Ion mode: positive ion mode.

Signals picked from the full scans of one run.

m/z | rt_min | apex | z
442.772 | 0.78 | 3.6e2 | -
274.866 | 0.78 | 3.4e2 | -
626.653 | 0.78 | 2.3e2 | -
946.486 | 0.78 | 1.7e2 | -
962.469 | 0.78 | 1.6e2 | -
610.680 | 0.78 | 1.6e2 | -
862.534 | 0.78 | 1.6e2 | -
948.484 | 0.78 | 1.5e2 | -
444.774 | 0.78 | 1.4e2 | -
864.531 | 0.78 | 1.3e2 | -
358.818 | 0.78 | 1.3e2 | -
1200.349 | 0.78 | 9.5e1 | -
998.462 | 0.78 | 7.5e1 | -
376.790 | 0.78 | 7.3e1 | -
426.803 | 0.78 | 6.2e1 | -
290.834 | 0.79 | 2.9e3 | -
542.695 | 0.79 | 1.5e3 | 1
710.607 | 0.79 | 2.5e2 | -
794.558 | 0.79 | 2.3e2 | -
374.793 | 0.79 | 2.2e2 | -
546.698 | 0.79 | 2.2e2 | -
716.562 | 0.79 | 2.0e2 | -
964.461 | 0.79 | 1.6e2 | -
796.551 | 0.79 | 1.5e2 | -
294.836 | 0.79 | 1.5e2 | -
291.843 | 0.79 | 1.5e2 | -
1032.440 | 0.79 | 1.4e2 | 1
1030.434 | 0.79 | 1.3e2 | -
696.630 | 0.79 | 1.3e2 | -
1130.363 | 0.79 | 1.0e2 | -
612.676 | 0.79 | 9.8e1 | -
207.890 | 0.79 | 9.7e1 | -
1124.363 | 0.79 | 8.4e1 | -
882.501 | 0.79 | 6.9e1 | -
1123.375 | 0.79 | 6.7e1 | -
1084.407 | 0.79 | 6.5e1 | -
1370.251 | 0.79 | 6.3e1 | -
956.456 | 0.79 | 6.3e1 | -
1302.269 | 0.79 | 5.9e1 | -
206.876 | 0.79 | 1.7e3 | -
458.741 | 0.79 | 1.2e3 | 1
122.926 | 0.79 | 1.1e3 | -
292.836 | 0.79 | 1.0e3 | -
208.882 | 0.79 | 6.2e2 | -
124.927 | 0.79 | 2.2e2 | -
712.605 | 0.79 | 1.7e2 | -
718.563 | 0.79 | 1.4e2 | -
634.608 | 0.79 | 1.2e2 | -
616.639 | 0.79 | 1.1e2 | -
966.457 | 0.79 | 9.2e1 | -
214.842 | 0.81 | 9.3e1 | -
212.846 | 0.82 | 3.5e2 | -
171.017 | 0.82 | 2.4e2 | -
222.025 | 0.82 | 1.9e2 | -
105.116 | 0.82 | 1.2e2 | -
174.895 | 0.83 | 1.9e2 | -
184.072 | 0.83 | 1.3e2 | -
348.765 | 0.83 | 1.3e2 | -
104.109 | 0.84 | 4.6e2 | -
305.125 | 0.84 | 8.6e1 | -
258.104 | 0.85 | 8.9e1 | -
148.060 | 0.85 | 4.4e2 | -
130.052 | 0.85 | 3.5e2 | -
102.059 | 0.85 | 9.4e1 | -
147.079 | 0.86 | 2.0e2 | -
219.022 | 0.87 | 1.6e2 | -
455.091 | 0.90 | 6.1e2 | -
138.056 | 0.90 | 2.9e2 | -
457.092 | 0.90 | 9.4e1 | -
293.050 | 0.91 | 6.3e2 | -
116.072 | 0.92 | 4.0e2 | -
247.036 | 0.92 | 6.8e1 | -
263.008 | 0.93 | 4.5e2 | -
382.061 | 0.94 | 8.6e2 | -
543.096 | 0.94 | 7.2e2 | 1
383.060 | 0.94 | 6.6e2 | 1
365.087 | 0.94 | 4.3e2 | -
325.098 | 0.94 | 4.0e2 | -
335.050 | 0.94 | 3.6e2 | -
723.142 | 0.94 | 3.2e2 | 1
707.171 | 0.94 | 8.0e1 | -
289.077 | 0.94 | 6.5e1 | -
163.062 | 0.94 | 6.5e1 | -
276.110 | 0.95 | 3.1e2 | -
127.042 | 0.95 | 2.2e2 | -
738.102 | 0.95 | 1.7e2 | -
145.052 | 0.95 | 1.5e2 | -
489.169 | 0.95 | 9.4e1 | -
783.152 | 0.95 | 9.2e1 | -
541.101 | 0.95 | 8.7e1 | -
348.053 | 0.96 | 6.3e2 | 1
484.092 | 0.96 | 1.2e2 | -
396.019 | 0.96 | 1.0e2 | -
516.977 | 1.00 | 9.3e1 | -
118.091 | 1.01 | 7.1e1 | -
277.962 | 1.11 | 9.5e1 | -
118.090 | 1.29 | 1.2e2 | -
348.054 | 1.30 | 6.4e2 | 1
146.095 | 1.30 | 8.3e1 | -
185.006 | 1.35 | 1.0e2 | -
141.963 | 1.40 | 6.1e1 | 1
150.061 | 1.42 | 1.1e2 | -
133.035 | 1.42 | 9.0e1 | -
169.013 | 1.47 | 2.0e2 | -
242.983 | 1.47 | 1.4e2 | -
113.028 | 1.47 | 6.7e1 | -
449.949 | 1.48 | 7.6e1 | -
393.964 | 1.49 | 2.5e2 | -
129.020 | 1.50 | 2.1e2 | -
438.959 | 1.50 | 2.1e2 | -
437.947 | 1.50 | 2.0e2 | -
139.005 | 1.50 | 1.9e2 | -
408.997 | 1.50 | 9.3e1 | -
141.962 | 1.65 | 6.4e1 | -
123.048 | 1.67 | 1.7e2 | 1
165.055 | 1.68 | 1.8e2 | -
322.073 | 1.71 | 7.5e1 | 2
332.123 | 1.83 | 8.2e1 | -
113.038 | 1.83 | 8.0e1 | -
183.087 | 1.87 | 7.2e1 | -
182.077 | 1.88 | 4.8e2 | -
165.053 | 1.88 | 3.3e2 | -
136.078 | 1.88 | 1.8e2 | -
307.069 | 1.88 | 1.8e2 | 1
147.046 | 1.88 | 7.4e1 | -
123.047 | 1.88 | 6.3e1 | -
101.029 | 1.89 | 8.1e1 | -
348.056 | 1.96 | 2.5e2 | -
136.064 | 1.99 | 2.4e2 | -
152.058 | 2.05 | 1.1e2 | -
132.102 | 2.05 | 4.7e2 | -
158.962 | 2.49 | 9.2e1 | -
167.090 | 2.55 | 1.4e2 | -
121.089 | 2.55 | 9.5e1 | -
220.114 | 2.71 | 2.4e2 | -
474.149 | 2.93 | 1.9e2 | -
158.963 | 2.98 | 9.8e1 | -
113.969 | 2.99 | 6.8e1 | -
448.171 | 3.14 | 2.3e2 | -
188.067 | 3.19 | 4.6e2 | 1
205.094 | 3.20 | 2.2e2 | -
561.209 | 3.26 | 1.1e2 | 1
338.073 | 3.30 | 1.7e2 | -
158.963 | 3.33 | 9.3e1 | -
231.164 | 3.35 | 1.0e2 | -
113.969 | 3.58 | 6.1e1 | -
581.110 | 3.60 | 1.9e3 | 1
177.053 | 3.65 | 9.8e1 | -
595.129 | 3.78 | 6.8e1 | -
581.108 | 3.80 | 3.9e3 | 1
603.089 | 3.80 | 6.3e1 | -
580.100 | 3.81 | 9.7e1 | -
566.122 | 3.89 | 8.8e2 | 1
547.113 | 3.89 | 8.1e1 | -
611.117 | 3.92 | 1.4e3 | 1
595.134 | 3.99 | 7.6e1 | 1
337.041 | 4.01 | 4.7e2 | 1
338.049 | 4.01 | 1.1e2 | -
566.120 | 4.06 | 2.5e3 | 1
547.107 | 4.06 | 2.1e2 | 1
587.099 | 4.06 | 9.0e1 | -
618.027 | 4.07 | 7.4e1 | -
339.051 | 4.08 | 1.3e3 | -
340.060 | 4.08 | 3.3e2 | 1
437.966 | 4.08 | 6.8e1 | -
729.997 | 4.08 | 6.7e1 | -
449.082 | 4.12 | 5.6e2 | -
565.114 | 4.16 | 3.4e3 | 1
547.111 | 4.16 | 1.1e2 | -
595.126 | 4.21 | 4.5e2 | -
235.166 | 4.25 | 1.1e3 | -
236.176 | 4.25 | 3.4e2 | -
595.122 | 4.29 | 2.7e3 | 1
433.096 | 4.30 | 7.6e1 | -
158.963 | 4.30 | 9.7e1 | -
480.199 | 4.34 | 2.5e2 | -
757.139 | 4.39 | 2.0e3 | 1
565.121 | 4.39 | 6.6e1 | 1
596.129 | 4.40 | 6.1e1 | -
788.149 | 4.41 | 7.0e2 | 1
625.132 | 4.42 | 2.0e3 | 1
787.147 | 4.42 | 1.8e3 | 1
482.210 | 4.42 | 2.3e2 | -
535.110 | 4.45 | 2.0e2 | -
480.197 | 4.46 | 2.2e2 | -
482.210 | 4.51 | 1.4e2 | -
683.098 | 4.53 | 4.7e2 | 1
433.089 | 4.55 | 1.3e2 | -
311.115 | 4.65 | 1.1e2 | -
339.062 | 4.65 | 9.6e1 | -
323.119 | 4.65 | 6.5e1 | -
503.161 | 4.66 | 2.9e2 | 1
358.131 | 4.66 | 7.2e1 | -
147.046 | 4.68 | 1.6e2 | -
463.100 | 4.71 | 9.4e1 | -
449.089 | 4.74 | 8.4e1 | -
801.163 | 4.85 | 3.0e3 | 1
147.046 | 4.85 | 8.6e1 | -
741.147 | 4.86 | 2.4e3 | 1
331.069 | 4.86 | 3.7e2 | 1
493.103 | 4.87 | 3.3e2 | 1
771.156 | 4.88 | 4.8e3 | 1
793.132 | 4.88 | 6.4e1 | -
655.140 | 4.90 | 1.6e2 | -
639.149 | 5.03 | 5.3e2 | 1
577.118 | 5.11 | 2.0e2 | 1
741.151 | 5.13 | 2.6e2 | 1
771.154 | 5.17 | 1.7e2 | -
113.969 | 5.17 | 6.6e1 | -
130.970 | 5.20 | 6.4e1 | -
353.069 | 5.23 | 1.7e2 | -
859.123 | 5.26 | 4.7e2 | 1
495.113 | 5.29 | 2.9e2 | -
353.074 | 5.29 | 1.2e2 | -
494.103 | 5.30 | 1.0e3 | -
985.180 | 5.30 | 3.2e2 | 1
492.098 | 5.30 | 8.3e1 | -
588.046 | 5.30 | 6.5e1 | -
987.203 | 5.30 | 6.2e1 | -
829.121 | 5.31 | 9.4e1 | -
463.100 | 5.32 | 1.5e2 | -
158.963 | 5.46 | 1.1e2 | -
832.181 | 5.50 | 9.2e1 | -
831.166 | 5.51 | 1.9e2 | -
493.106 | 5.52 | 2.7e2 | 1
689.159 | 5.54 | 3.2e2 | 1
130.972 | 5.58 | 5.9e1 | -
719.169 | 5.64 | 5.9e1 | 1
801.165 | 5.67 | 1.6e2 | 1
689.158 | 5.72 | 3.7e2 | 1
130.969 | 5.72 | 7.2e1 | -
411.019 | 5.78 | 1.8e2 | 1
113.967 | 6.03 | 7.1e1 | -
699.141 | 6.05 | 1.0e2 | 1
128.955 | 6.05 | 5.9e1 | -
689.158 | 6.14 | 8.9e1 | 1
130.971 | 6.44 | 7.6e1 | -
130.971 | 6.79 | 6.5e1 | -
158.963 | 6.81 | 1.4e2 | -
331.067 | 7.07 | 3.4e2 | 1
527.121 | 7.10 | 2.0e2 | 1
130.972 | 7.12 | 7.3e1 | -
374.271 | 7.15 | 6.2e1 | -
275.192 | 7.15 | 5.1e2 | -
351.199 | 7.15 | 3.2e2 | -
293.201 | 7.15 | 3.1e2 | 1
364.120 | 7.15 | 1.5e2 | 1
195.136 | 7.15 | 1.4e2 | -
711.324 | 7.15 | 1.4e2 | -
276.199 | 7.15 | 9.8e1 | -
352.208 | 7.15 | 7.8e1 | -
713.326 | 7.15 | 7.2e1 | -
527.122 | 7.30 | 1.1e2 | 1
353.216 | 7.58 | 3.0e2 | -
195.136 | 7.58 | 1.8e2 | -
385.154 | 7.58 | 7.8e1 | -
307.077 | 7.58 | 7.3e1 | -
295.217 | 7.59 | 2.7e2 | -
714.355 | 7.59 | 1.9e2 | 1
277.209 | 7.59 | 1.7e2 | 1
376.293 | 7.59 | 7.4e1 | -
266.052 | 7.59 | 6.4e1 | -
149.134 | 7.59 | 6.3e1 | -
279.086 | 7.67 | 6.4e1 | -
179.142 | 7.68 | 2.2e2 | -
482.210 | 7.68 | 7.2e1 | -
161.134 | 7.69 | 1.8e2 | 1
269.076 | 7.69 | 6.4e1 | -
158.964 | 7.79 | 1.3e2 | -
549.272 | 7.94 | 3.6e2 | 1
567.282 | 7.94 | 2.1e2 | 1
638.200 | 7.94 | 1.2e2 | -
301.243 | 7.94 | 9.3e1 | -
531.260 | 7.94 | 7.8e1 | -
301.247 | 7.95 | 8.3e1 | -
531.269 | 7.95 | 7.7e1 | -
130.971 | 8.06 | 5.9e1 | -
113.969 | 8.14 | 6.7e1 | -
130.971 | 8.27 | 6.1e1 | -
228.193 | 8.31 | 7.3e1 | -
158.963 | 8.72 | 1.2e2 | -
128.955 | 8.84 | 5.9e1 | -
158.964 | 8.99 | 1.1e2 | -
387.162 | 9.09 | 6.3e2 | 1
409.144 | 9.09 | 1.6e2 | 1
432.218 | 9.10 | 2.7e2 | 1
418.206 | 9.10 | 1.3e2 | -
105.077 | 9.10 | 6.7e1 | -
158.964 | 9.89 | 1.1e2 | -
158.965 | 10.07 | 9.6e1 | -
353.252 | 10.28 | 1.8e2 | 1
694.353 | 10.28 | 1.1e2 | 1
730.237 | 10.28 | 7.8e1 | -
659.323 | 10.28 | 7.3e1 | -
699.309 | 10.30 | 1.5e2 | 1
353.257 | 10.35 | 1.2e2 | -
518.294 | 10.45 | 4.5e2 | 1
694.354 | 10.54 | 8.3e1 | 1
353.257 | 10.56 | 1.9e2 | 1
730.236 | 10.56 | 6.2e1 | 1
699.306 | 10.58 | 1.3e2 | 1
476.252 | 10.65 | 1.1e2 | 1
353.253 | 10.66 | 1.1e2 | -
518.294 | 10.70 | 2.8e2 | 1
158.962 | 10.72 | 8.1e1 | -
158.964 | 10.78 | 8.2e1 | -
277.208 | 10.94 | 2.8e2 | 1
158.964 | 10.99 | 7.2e1 | -
333.231 | 11.12 | 2.3e2 | 1
505.226 | 11.12 | 7.5e1 | -
478.266 | 11.19 | 3.7e2 | -
479.278 | 11.20 | 9.8e1 | 1
522.325 | 11.23 | 6.9e1 | -
520.308 | 11.24 | 9.8e2 | 1
579.245 | 11.30 | 9.7e1 | -
353.253 | 11.32 | 8.8e1 | -
522.262 | 11.34 | 1.5e2 | -
158.963 | 11.43 | 5.9e1 | -
158.965 | 11.44 | 6.2e1 | -
478.267 | 11.45 | 3.3e2 | 1
487.222 | 11.47 | 9.7e1 | -
520.307 | 11.50 | 7.2e2 | 1
335.247 | 11.51 | 1.4e2 | -
487.217 | 11.55 | 8.0e1 | -
353.254 | 11.58 | 1.2e2 | -
537.273 | 11.58 | 9.0e1 | -
454.270 | 12.12 | 6.9e1 | -
496.311 | 12.16 | 2.9e2 | 1
522.327 | 12.24 | 1.4e2 | 1
522.324 | 12.52 | 9.9e1 | 1
337.263 | 12.95 | 9.1e1 | -
337.261 | 13.01 | 7.9e1 | -
184.987 | 13.34 | 6.3e1 | -
139.992 | 13.34 | 7.2e1 | -
139.989 | 13.46 | 7.2e1 | -
312.253 | 13.60 | 8.9e1 | -
447.227 | 13.61 | 1.1e2 | -
539.158 | 13.61 | 9.3e1 | -
311.247 | 13.62 | 3.5e2 | -
505.226 | 13.62 | 1.3e2 | -
465.239 | 13.63 | 1.4e2 | -
539.165 | 13.63 | 8.7e1 | -
139.994 | 13.86 | 7.9e1 | -
139.992 | 14.17 | 8.3e1 | -
184.986 | 14.32 | 8.4e1 | -
143.965 | 14.32 | 7.4e1 | -
447.234 | 14.51 | 6.7e1 | -
143.962 | 14.58 | 7.4e1 | -
243.884 | 14.58 | 5.9e1 | -
447.229 | 14.67 | 1.4e2 | -
465.236 | 14.67 | 1.3e2 | 1
243.881 | 14.69 | 6.3e1 | -
505.228 | 14.76 | 9.1e1 | -
243.877 | 14.81 | 6.3e1 | -
465.239 | 14.82 | 1.1e2 | -
141.985 | 14.90 | 7.1e1 | -
507.242 | 15.03 | 1.0e2 | 1
243.881 | 15.04 | 9.8e1 | -
141.986 | 15.07 | 1.0e2 | -
112.522 | 15.10 | 9.8e1 | -
313.260 | 15.10 | 7.8e1 | -
186.980 | 15.10 | 6.5e1 | -
115.970 | 15.12 | 6.0e1 | -
184.985 | 15.14 | 1.4e2 | -
100.017 | 15.14 | 6.6e1 | -
111.020 | 15.16 | 8.0e2 | -
113.020 | 15.16 | 1.0e2 | -
112.019 | 15.18 | 4.3e2 | -
139.991 | 15.19 | 2.2e2 | -
143.964 | 15.19 | 1.4e2 | -
100.514 | 15.21 | 2.3e2 | -
111.525 | 15.23 | 1.7e2 | -
243.879 | 15.24 | 9.9e1 | -
140.998 | 15.25 | 9.4e1 | -
182.965 | 15.25 | 6.9e1 | -
507.238 | 15.25 | 1.3e2 | -
427.282 | 15.35 | 6.4e1 | -
427.275 | 15.36 | 6.3e1 | -
592.545 | 15.41 | 6.1e1 | -
576.508 | 15.43 | 6.5e1 | 1
594.557 | 15.44 | 6.5e1 | -
538.503 | 15.49 | 6.6e1 | -
564.517 | 15.50 | 6.9e1 | 1
566.523 | 15.53 | 7.1e1 | -
580.540 | 15.53 | 6.7e1 | -
590.530 | 15.54 | 6.3e1 | -
622.580 | 15.55 | 5.9e1 | -
536.482 | 15.56 | 6.3e1 | -
606.564 | 15.58 | 7.4e1 | -
634.584 | 15.58 | 5.9e1 | -
538.499 | 15.59 | 7.3e1 | -
562.498 | 15.59 | 6.1e1 | -
554.526 | 15.60 | 7.3e1 | -
568.542 | 15.64 | 7.1e1 | -
622.588 | 15.65 | 6.7e1 | -
604.534 | 15.65 | 6.4e1 | -
620.574 | 15.66 | 6.9e1 | 1
406.305 | 15.67 | 6.3e1 | -
608.569 | 15.68 | 7.1e1 | -
576.515 | 15.68 | 6.9e1 | -
